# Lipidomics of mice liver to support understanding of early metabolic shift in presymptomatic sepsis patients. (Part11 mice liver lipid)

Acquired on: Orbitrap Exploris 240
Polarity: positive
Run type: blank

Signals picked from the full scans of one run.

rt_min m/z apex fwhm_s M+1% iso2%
16.06 837.620 7.3e4 8 - -
16.06 806.599 6.8e4 8 - -
16.07 796.740 1.0e5 8 - -
16.07 687.506 9.0e4 22 - -
16.07 811.757 5.8e4 13 - -
16.07 477.302 4.8e4 4 - -
16.07 800.682 4.8e4 7 - -
16.08 899.771 1.2e5 7 - -
16.08 894.810 9.1e4 6 67 -
16.08 305.303 6.4e4 74 - -
16.08 210.110 5.4e4 18 - -
16.09 702.537 7.5e4 76 - -
16.09 788.579 7.2e4 14 - -
16.09 565.855 5.8e4 7 - -
16.11 772.567 8.7e4 18 - -
16.11 850.785 8.0e4 9 - -
16.11 703.509 4.6e4 5 - -
16.12 794.722 1.6e5 9 65 -
16.12 799.678 1.2e5 9 - -
16.12 1064.801 9.4e4 3 90 -
16.12 851.709 7.7e4 11 - -
16.12 1063.796 6.8e4 5 - -
16.12 578.437 6.7e4 19 - -
16.12 603.453 4.9e4 5 - -
16.13 779.574 7.4e4 7 - -
16.13 914.677 7.3e4 18 - -
16.13 740.887 6.5e4 5 - -
16.13 786.576 6.4e4 7 - -
16.13 822.748 6.2e4 7 - -
16.13 628.464 6.0e4 22 - -
16.13 815.652 5.1e4 7 - -
16.14 718.529 5.2e4 7 - -
16.14 741.543 4.9e4 5 - -
16.15 820.738 1.9e5 9 57 -
16.15 825.694 1.3e5 8 - -
16.15 841.669 7.8e4 8 - -
16.15 867.684 6.0e4 5 - -
16.15 902.817 5.1e4 10 - -
16.15 851.789 5.0e4 5 - -
16.15 485.388 4.9e4 12 - -
16.15 549.918 4.8e4 11 - -
16.16 877.725 1.7e5 6 47 -
16.16 846.754 1.3e5 9 62 -
16.16 770.564 5.3e4 7 - -
16.17 919.717 1.3e5 5 57 -
16.17 954.847 1.2e5 5 68 -
16.17 893.701 1.1e5 5 - -
16.17 876.800 9.1e4 13 61 -
16.17 818.594 7.5e4 15 - -
16.17 1014.252 7.3e4 22 - -
16.17 1062.782 5.5e4 7 - -
16.17 833.608 5.5e4 7 - -
16.17 1021.701 4.9e4 5 - -
16.18 903.741 1.8e5 5 61 -
16.18 928.832 9.3e4 6 72 -
16.18 767.562 6.8e4 7 - -
16.18 826.698 6.5e4 8 - -
16.18 940.828 5.9e4 5 - -
16.18 755.552 4.7e4 11 - -
16.18 327.008 4.6e4 3 - -
16.19 869.648 6.1e4 19 - -
16.19 232.897 5.9e4 22 - -
16.19 852.714 5.4e4 7 - -
16.19 590.551 5.1e4 15 - -
16.20 736.753 7.1e4 8 57 -
16.20 1467.420 6.8e4 3 - -
16.20 780.778 5.5e4 3 - -
16.20 477.301 5.4e4 4 - -
16.20 408.919 5.1e4 18 - -
16.20 615.454 4.9e4 10 - -
16.20 758.737 4.8e4 3 - -
16.22 1424.391 2.0e5 4 140 -
16.22 803.652 1.1e5 9 60 -
16.22 776.574 6.9e4 6 - -
16.22 1480.455 6.3e4 3 145 -
16.22 734.528 5.8e4 8 - -
16.22 252.951 4.8e4 9 - -
16.23 722.583 1.9e5 297 - -
16.23 685.204 5.8e4 22 - -
16.23 765.061 4.8e4 9 - -
16.25 757.556 8.0e4 13 - -
16.25 1100.812 8.0e4 6 139 -
16.26 808.739 1.7e5 9 47 -
16.26 813.693 1.1e5 10 57 -
16.26 864.800 8.4e4 9 63 -
16.26 817.944 6.8e4 11 - -
16.26 754.552 6.6e4 9 - -
16.26 829.668 6.2e4 8 - -
16.27 985.729 7.1e4 16 - -
16.28 782.581 5.8e4 16 - -
16.28 357.147 5.3e4 19 - -
16.28 340.931 4.7e4 8 - -
16.29 839.710 7.5e4 7 - -
16.29 735.537 5.1e4 6 - -
16.30 926.804 1.0e5 9 - -
16.30 898.668 6.0e4 9 - -
16.30 947.730 6.0e4 3 - -
16.30 612.374 5.8e4 14 - -
16.30 855.684 5.0e4 4 - -
16.31 469.296 5.3e4 13 - -
